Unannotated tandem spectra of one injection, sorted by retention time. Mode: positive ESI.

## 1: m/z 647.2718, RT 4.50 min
	205.098 539
	206.104 299
	207.113 409
	241.101 168
	255.114 704
	283.114 531
	285.126 337
	299.141 999
	300.144 285
	301.125 268
	315.139 544
	316.139 223
	325.121 364
	327.143 267
	331.134 248
	333.145 297
	347.165 177
	411.158 373

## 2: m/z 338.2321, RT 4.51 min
	107.049 98
	133.065 209
	145.065 141
	149.095 307
	161.060 229
	161.095 99
	171.047 120
	173.059 165
	175.111 180
	188.083 86
	189.055 187
	189.090 176
	191.142 999
	192.147 120
	203.106 99
	213.090 73
	215.109 84
	231.101 110

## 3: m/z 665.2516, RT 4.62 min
	188.071 400
	205.096 252
	229.099 72
	232.085 114
	233.091 359
	291.097 141
	299.139 79
	315.100 644
	315.134 999
	316.100 138
	316.135 148
	333.112 174
	425.138 116
	443.150 173
	444.154 67
	491.333 104
	511.202 110
	529.215 83

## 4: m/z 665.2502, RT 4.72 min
	188.070 354
	205.097 272
	233.093 453
	255.113 183
	291.098 171
	299.139 378
	300.143 109
	315.099 668
	315.134 999
	316.106 130
	316.140 267
	325.119 163
	333.109 135
	425.139 125
	443.148 332
	511.198 219
	528.206 123
	529.210 141

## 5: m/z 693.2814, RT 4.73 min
	205.097 283
	255.107 123
	283.101 228
	299.137 496
	300.136 129
	301.108 123
	313.120 142
	315.155 125
	331.124 156
	345.141 999
	346.147 131
	347.130 119
	347.153 191
	373.128 138
	487.166 271
	489.183 162
	663.266 214
	693.281 755

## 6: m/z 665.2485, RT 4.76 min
	188.070 506
	205.096 203
	233.092 354
	255.113 336
	283.109 203
	313.152 293
	315.100 740
	315.135 942
	316.102 185
	316.134 191
	339.135 999
	340.138 294
	425.136 209
	443.146 444
	467.211 194
	511.199 590
	528.200 212
	529.209 324

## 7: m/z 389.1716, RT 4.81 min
	236.100 105
	237.105 427
	238.119 169
	240.128 112
	251.120 537
	252.121 146
	255.105 129
	265.099 257
	269.134 163
	279.114 553
	280.127 132
	283.112 121
	297.124 145
	299.137 105
	311.142 380
	339.139 999
	340.140 280
	371.165 139

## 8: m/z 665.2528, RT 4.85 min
	172.075 271
	188.069 493
	205.097 299
	229.096 226
	233.091 455
	255.111 273
	315.099 999
	315.131 901
	316.104 186
	325.117 255
	341.113 186
	425.133 268
	443.142 579
	467.210 164
	511.197 495
	512.203 165
	528.198 290
	529.209 468

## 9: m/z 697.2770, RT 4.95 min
	115.038 214
	188.074 262
	190.085 892
	191.083 312
	205.099 330
	216.103 222
	231.114 344
	271.111 197
	299.137 426
	313.150 245
	315.137 228
	317.115 277
	329.114 999
	330.119 217
	333.146 805
	457.163 276
	475.169 432
	511.202 320

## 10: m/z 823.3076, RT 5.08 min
	190.085 121
	205.096 94
	241.135 161
	255.113 89
	283.112 112
	299.141 125
	301.152 104
	383.165 128
	443.184 121
	457.162 165
	475.175 999
	476.176 255
	477.188 332
	617.208 141
	618.203 87
	619.216 106
	621.230 95
	823.307 669

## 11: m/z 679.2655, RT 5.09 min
	115.038 164
	188.071 267
	205.098 160
	233.092 279
	241.098 58
	269.092 103
	297.088 154
	297.124 69
	299.141 63
	305.116 70
	315.135 665
	316.136 109
	329.114 999
	330.119 189
	331.122 56
	457.167 87
	529.208 58
	645.265 53

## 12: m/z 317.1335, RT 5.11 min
	135.088 260
	148.065 179
	163.085 434
	187.087 202
	191.082 483
	197.107 175
	210.096 205
	211.124 262
	212.133 260
	215.079 171
	225.102 574
	227.119 260
	239.120 411
	271.143 519
	283.110 174
	284.119 225
	299.139 999
	300.140 214

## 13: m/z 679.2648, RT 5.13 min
	115.038 164
	188.071 461
	189.074 55
	205.096 119
	233.092 241
	253.096 50
	255.113 49
	269.094 116
	297.087 208
	305.114 95
	315.135 692
	316.136 133
	329.114 999
	330.118 150
	347.127 82
	425.135 47
	457.164 112
	645.256 111

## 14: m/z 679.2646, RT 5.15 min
	115.037 115
	187.088 55
	188.070 521
	189.073 66
	205.096 105
	233.093 226
	269.091 125
	297.086 174
	299.143 50
	305.115 111
	315.135 720
	316.135 137
	329.114 999
	330.117 168
	339.132 81
	347.128 72
	425.135 87
	457.164 119

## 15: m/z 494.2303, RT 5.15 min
	136.072 177
	166.085 999
	167.091 121
	208.098 756
	209.102 164
	210.089 112
	224.103 118
	227.119 121
	270.116 186
	271.112 105
	271.139 102
	272.114 122
	279.233 145
	287.141 985
	288.141 259
	299.141 662
	300.143 107
	336.091 109

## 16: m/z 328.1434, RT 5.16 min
	182.095 66
	183.096 65
	184.099 62
	199.123 224
	210.088 65
	211.090 66
	212.094 187
	213.094 55
	224.103 62
	225.103 88
	226.108 53
	227.119 999
	228.125 230
	241.132 74
	255.113 551
	256.117 83
	269.130 182
	301.152 82

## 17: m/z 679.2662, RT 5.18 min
	115.038 147
	187.086 73
	188.071 221
	205.099 158
	232.083 73
	233.093 313
	269.091 76
	283.109 79
	297.088 114
	305.115 118
	315.098 87
	315.134 606
	316.136 115
	329.114 999
	330.117 224
	339.136 122
	347.124 73
	457.159 83

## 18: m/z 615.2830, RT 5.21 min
	161.133 75
	243.112 171
	255.117 119
	255.212 93
	285.124 579
	297.125 278
	299.140 999
	300.143 313
	301.123 147
	313.120 320
	313.155 222
	317.154 215
	318.154 76
	383.332 186
	384.337 146
	581.242 290
	599.255 402
	600.257 87

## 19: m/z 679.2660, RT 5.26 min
	115.038 136
	187.085 50
	188.071 291
	205.098 125
	233.093 209
	269.092 94
	297.091 87
	305.114 88
	313.155 76
	315.136 639
	316.139 120
	329.114 999
	330.118 197
	347.126 98
	425.137 68
	457.163 209
	511.199 61
	529.211 49

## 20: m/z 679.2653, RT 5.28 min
	115.038 127
	188.071 303
	205.097 197
	233.093 247
	269.093 109
	297.090 125
	305.114 119
	313.157 80
	315.135 716
	316.137 117
	329.114 999
	330.117 143
	341.112 62
	347.125 81
	425.138 108
	457.161 230
	458.166 58
	511.197 96

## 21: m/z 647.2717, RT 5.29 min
	229.098 95
	231.114 216
	233.091 123
	255.113 311
	283.111 168
	299.140 999
	300.143 170
	301.120 451
	313.158 184
	315.100 235
	315.134 272
	319.129 102
	331.130 162
	341.114 143
	359.126 167
	443.185 93
	513.213 117
	529.207 93

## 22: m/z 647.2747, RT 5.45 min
	190.086 51
	205.097 49
	255.114 82
	271.109 37
	271.145 36
	283.109 37
	285.124 42
	286.132 42
	299.140 999
	300.143 183
	301.119 84
	327.135 91
	329.151 41
	413.174 51
	441.168 150
	442.172 40
	443.183 123
	647.275 279

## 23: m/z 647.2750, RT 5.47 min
	190.086 58
	205.097 52
	255.114 105
	271.109 40
	271.145 43
	283.109 42
	285.124 53
	286.131 66
	299.140 999
	300.143 179
	301.119 89
	327.134 90
	329.150 48
	413.174 45
	441.168 118
	442.170 35
	443.183 115
	647.274 222

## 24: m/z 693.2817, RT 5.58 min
	101.021 111
	115.041 130
	162.054 158
	188.069 240
	233.091 175
	255.111 126
	297.088 116
	299.135 114
	300.140 121
	315.135 562
	329.115 239
	329.144 167
	330.152 121
	343.128 999
	344.131 178
	393.167 118
	471.173 220
	633.257 122

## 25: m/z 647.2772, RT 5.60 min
	190.085 62
	205.096 60
	255.111 90
	271.107 34
	285.121 34
	286.130 55
	299.138 999
	300.142 193
	301.118 90
	326.124 31
	327.133 104
	329.148 49
	331.129 34
	413.170 42
	441.167 127
	442.170 35
	443.182 129
	647.275 296

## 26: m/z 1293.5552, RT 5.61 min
	205.097 11
	299.141 249
	300.143 47
	301.117 24
	313.156 15
	327.128 13
	329.151 12
	349.144 15
	441.169 45
	442.177 16
	443.186 67
	444.187 19
	515.230 13
	647.277 999
	648.280 372
	649.283 85

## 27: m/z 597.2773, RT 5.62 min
	225.101 36
	227.121 46
	237.102 38
	253.135 44
	279.114 35
	285.126 74
	297.125 841
	298.130 155
	299.139 147
	311.141 999
	312.144 160
	313.158 105
	314.160 36
	383.337 75
	465.220 32
	569.277 35
	579.264 41
	597.277 781

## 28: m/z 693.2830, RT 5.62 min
	162.055 306
	188.072 435
	205.097 204
	233.091 379
	241.099 142
	253.096 171
	269.090 168
	297.091 210
	299.141 329
	313.156 346
	315.093 148
	315.134 536
	316.136 149
	328.126 175
	329.119 411
	343.131 999
	344.136 243
	471.182 270

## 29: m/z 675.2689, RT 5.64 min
	162.057 162
	188.069 212
	231.113 244
	233.096 226
	255.112 286
	283.114 214
	297.092 143
	299.139 999
	301.119 182
	313.155 963
	314.158 206
	315.137 436
	327.171 234
	329.112 782
	329.147 285
	511.201 205
	513.209 150
	545.253 159

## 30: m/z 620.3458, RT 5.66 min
	120.079 459
	166.086 571
	167.089 56
	289.947 59
	313.158 57
	329.960 61
	331.956 154
	351.963 101
	393.973 246
	413.979 125
	415.974 150
	455.991 211
	457.988 72
	475.995 228
	477.992 347
	540.011 999
	541.009 88
	558.021 360

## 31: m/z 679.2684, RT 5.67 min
	229.099 146
	231.116 180
	233.093 226
	253.096 181
	255.113 270
	299.137 262
	313.155 557
	315.134 792
	316.137 171
	329.115 999
	330.119 208
	373.143 160
	511.203 231
	527.236 193
	529.210 200
	545.241 252
	546.239 156
	601.235 155

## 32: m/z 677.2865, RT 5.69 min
	188.073 119
	205.100 142
	231.114 149
	253.098 199
	255.113 310
	283.107 183
	285.124 171
	299.141 541
	313.155 999
	314.161 221
	315.135 492
	316.140 202
	327.137 177
	329.114 383
	373.141 159
	527.235 178
	545.243 452
	546.244 138

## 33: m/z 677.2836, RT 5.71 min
	231.110 110
	253.097 215
	255.113 276
	283.108 147
	285.127 143
	299.139 329
	313.155 999
	314.159 162
	315.133 566
	316.141 168
	327.134 185
	329.114 262
	329.146 121
	373.139 132
	455.181 107
	527.229 210
	545.242 336
	546.240 140

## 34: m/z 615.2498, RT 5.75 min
	227.119 90
	241.095 76
	255.111 140
	269.126 106
	271.107 152
	273.119 77
	285.121 480
	286.124 80
	287.137 118
	297.121 105
	299.138 999
	300.139 180
	301.118 147
	301.151 203
	302.124 76
	313.153 544
	314.161 150
	615.243 149

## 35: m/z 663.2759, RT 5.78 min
	188.072 148
	190.087 88
	205.098 156
	231.114 102
	255.115 228
	283.111 95
	299.141 999
	300.145 207
	301.120 113
	313.156 181
	315.100 68
	315.136 191
	327.135 79
	329.151 73
	455.187 133
	457.198 109
	545.244 59
	661.291 213

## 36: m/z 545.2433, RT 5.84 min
	135.118 66
	161.130 79
	184.072 427
	215.080 70
	227.117 77
	229.096 86
	230.104 251
	231.111 300
	255.114 999
	256.116 207
	283.107 117
	284.113 135
	285.122 86
	299.141 294
	315.134 228
	316.143 165
	371.265 110
	378.149 60

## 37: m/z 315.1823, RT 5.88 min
	95.043 14
	97.028 32
	111.045 64
	125.022 999
	126.027 62
	127.026 27
	139.040 135
	150.021 15
	157.052 23
	167.036 325
	168.037 36
	169.056 34
	184.079 17
	225.106 23
	227.115 17
	239.124 31
	241.098 16
	299.145 21

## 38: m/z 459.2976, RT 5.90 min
	85.029 44
	107.085 49
	109.101 64
	113.022 41
	121.101 94
	131.033 66
	135.117 107
	139.112 43
	141.018 103
	149.132 70
	159.028 999
	160.032 76
	165.089 83
	177.039 124
	191.178 41
	247.243 159
	265.253 167
	266.257 46

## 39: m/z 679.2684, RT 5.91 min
	188.071 251
	205.096 89
	233.093 234
	255.113 103
	269.130 88
	291.097 75
	297.125 88
	299.140 218
	301.155 177
	313.155 999
	314.158 239
	315.100 421
	316.102 76
	329.116 183
	329.151 801
	330.154 160
	333.110 84
	543.224 94

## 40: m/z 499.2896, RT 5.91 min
	139.110 44
	162.999 93
	172.972 65
	184.075 58
	199.021 226
	217.032 134
	232.996 56
	251.008 47
	299.143 40
	306.991 49
	321.213 76
	322.216 56
	323.255 999
	324.261 185
	325.253 40
	339.219 320
	340.224 109
	357.238 141

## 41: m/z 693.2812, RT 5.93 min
	115.038 99
	188.070 186
	205.098 51
	215.118 37
	233.092 103
	255.113 49
	269.092 68
	269.129 127
	297.089 73
	297.123 114
	301.156 193
	305.114 43
	329.115 542
	329.150 999
	330.118 107
	330.154 194
	347.124 46
	471.179 62

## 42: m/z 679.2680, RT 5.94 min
	188.071 115
	205.098 75
	229.098 54
	231.114 48
	233.092 114
	255.114 86
	299.137 68
	301.155 81
	313.156 999
	314.159 213
	315.099 199
	315.136 99
	316.137 57
	329.117 114
	329.151 385
	330.155 72
	527.233 60
	543.225 57

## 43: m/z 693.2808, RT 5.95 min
	115.038 102
	187.086 39
	188.071 197
	205.098 79
	233.093 136
	255.114 69
	269.095 53
	269.129 128
	297.088 75
	297.124 118
	301.155 195
	305.113 45
	313.156 44
	329.117 523
	329.150 999
	330.119 131
	330.154 194
	471.181 55

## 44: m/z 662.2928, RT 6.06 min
	190.086 54
	205.097 50
	255.113 127
	271.107 35
	283.109 36
	299.139 46
	300.145 55
	301.152 39
	313.154 999
	314.158 219
	315.134 78
	329.149 84
	341.149 84
	427.187 52
	455.181 128
	456.185 39
	457.195 100
	662.285 85

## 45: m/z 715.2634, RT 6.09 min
	173.071 76
	184.071 85
	213.099 67
	239.081 60
	254.067 75
	309.122 130
	325.117 89
	327.133 166
	336.112 55
	351.132 156
	353.113 236
	354.116 73
	493.158 91
	511.171 376
	512.177 91
	523.197 52
	637.231 64
	715.264 999

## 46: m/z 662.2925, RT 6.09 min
	188.070 48
	190.086 41
	205.097 59
	255.112 126
	271.109 37
	283.109 61
	299.140 53
	313.156 999
	314.158 220
	315.098 57
	315.135 83
	329.150 96
	341.151 80
	427.190 39
	455.182 114
	456.186 38
	457.200 80
	662.297 55

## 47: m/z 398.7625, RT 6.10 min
	86.097 102
	110.973 59
	163.015 266
	181.019 59
	184.075 155
	185.104 59
	216.987 135
	303.233 63
	313.157 67
	313.202 135
	319.195 333
	331.220 151
	337.206 999
	338.207 79
	339.219 134
	340.226 77
	355.226 64
	357.230 61

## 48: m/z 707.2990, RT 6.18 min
	125.002 75
	184.073 999
	185.074 133
	188.074 66
	205.097 98
	269.134 107
	297.128 93
	299.140 169
	301.151 67
	313.160 137
	315.138 76
	315.165 78
	329.112 185
	329.151 304
	330.154 80
	343.129 240
	343.167 417
	344.167 170

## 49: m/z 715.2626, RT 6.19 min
	184.073 153
	213.102 67
	252.088 83
	254.068 60
	309.122 123
	310.106 57
	325.121 65
	327.133 162
	336.105 60
	351.130 125
	353.110 259
	354.118 70
	493.162 72
	494.162 65
	511.169 379
	512.177 107
	565.210 94
	715.264 999

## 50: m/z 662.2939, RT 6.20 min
	190.086 57
	205.098 46
	255.113 122
	283.109 40
	299.139 35
	300.147 56
	313.156 999
	314.159 217
	315.136 81
	329.151 38
	331.130 34
	340.143 35
	341.150 98
	427.188 47
	455.184 139
	456.188 42
	457.198 118
	662.294 128

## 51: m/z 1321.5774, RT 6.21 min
	184.073 22
	190.086 10
	313.156 266
	314.159 52
	315.137 24
	329.151 42
	330.155 11
	455.184 51
	456.190 14
	457.199 66
	458.204 18
	529.248 14
	643.273 10
	661.291 999
	662.296 365
	663.295 80
	664.296 13

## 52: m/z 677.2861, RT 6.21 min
	162.055 50
	184.074 70
	188.072 149
	205.095 57
	231.114 63
	233.091 105
	255.113 138
	283.109 92
	299.138 83
	313.156 999
	314.159 148
	315.101 155
	315.133 173
	329.114 150
	329.149 246
	330.152 68
	373.143 75
	677.284 49

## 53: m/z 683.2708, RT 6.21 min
	184.074 74
	211.060 80
	254.066 133
	313.154 52
	329.154 62
	335.139 387
	336.145 261
	351.132 85
	352.138 63
	363.135 66
	364.132 59
	450.169 67
	478.174 277
	479.147 999
	480.148 255
	480.181 153
	565.212 59
	623.208 77

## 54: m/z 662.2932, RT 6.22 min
	190.086 65
	205.098 48
	255.114 123
	271.109 36
	283.110 35
	299.140 41
	300.147 61
	313.156 999
	314.159 237
	315.136 72
	329.150 64
	331.131 40
	340.143 37
	341.151 96
	427.190 38
	455.184 104
	457.197 85
	662.294 71

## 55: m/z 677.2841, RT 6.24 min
	115.039 81
	162.056 80
	184.073 168
	188.072 98
	215.082 75
	231.111 86
	233.094 132
	255.113 181
	283.110 56
	297.128 59
	299.139 130
	313.155 999
	314.160 185
	315.099 177
	315.135 127
	329.116 161
	329.150 355
	527.227 63

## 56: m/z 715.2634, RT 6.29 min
	184.073 453
	299.142 186
	309.122 206
	313.153 185
	325.114 139
	327.133 156
	337.124 181
	351.130 201
	353.115 235
	379.103 156
	493.162 164
	494.160 116
	511.173 999
	512.178 325
	565.210 643
	566.215 298
	575.509 117
	715.263 802

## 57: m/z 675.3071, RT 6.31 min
	184.075 86
	188.073 92
	255.114 221
	299.139 96
	313.157 999
	314.161 226
	315.106 67
	315.135 126
	327.172 539
	328.178 82
	329.115 95
	329.153 103
	341.149 72
	441.203 74
	469.204 155
	471.218 112
	527.231 79
	675.308 218

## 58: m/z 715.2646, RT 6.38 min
	173.070 73
	184.072 149
	213.100 68
	252.091 62
	309.119 70
	325.116 81
	327.137 95
	351.132 203
	352.135 80
	353.112 179
	493.162 109
	511.172 864
	512.175 284
	513.177 67
	565.209 605
	566.212 232
	637.229 87
	715.262 999

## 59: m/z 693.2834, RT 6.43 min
	115.038 197
	184.072 435
	205.099 117
	229.088 104
	233.091 187
	269.098 135
	301.155 138
	313.119 250
	313.159 561
	314.157 211
	327.169 149
	329.115 999
	329.152 662
	330.110 124
	330.156 234
	355.123 114
	543.225 175
	615.253 143

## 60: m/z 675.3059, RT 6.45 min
	190.087 74
	205.098 66
	241.135 49
	255.113 231
	283.109 90
	313.156 999
	314.160 235
	315.137 78
	327.172 724
	328.176 153
	329.117 82
	329.151 76
	341.151 65
	355.168 69
	441.203 55
	469.200 157
	471.215 174
	675.309 278

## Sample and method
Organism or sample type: Homo sapiens
Instrument: maXis
Material: plasma
Study: S aureus infection biomarkers
Accession: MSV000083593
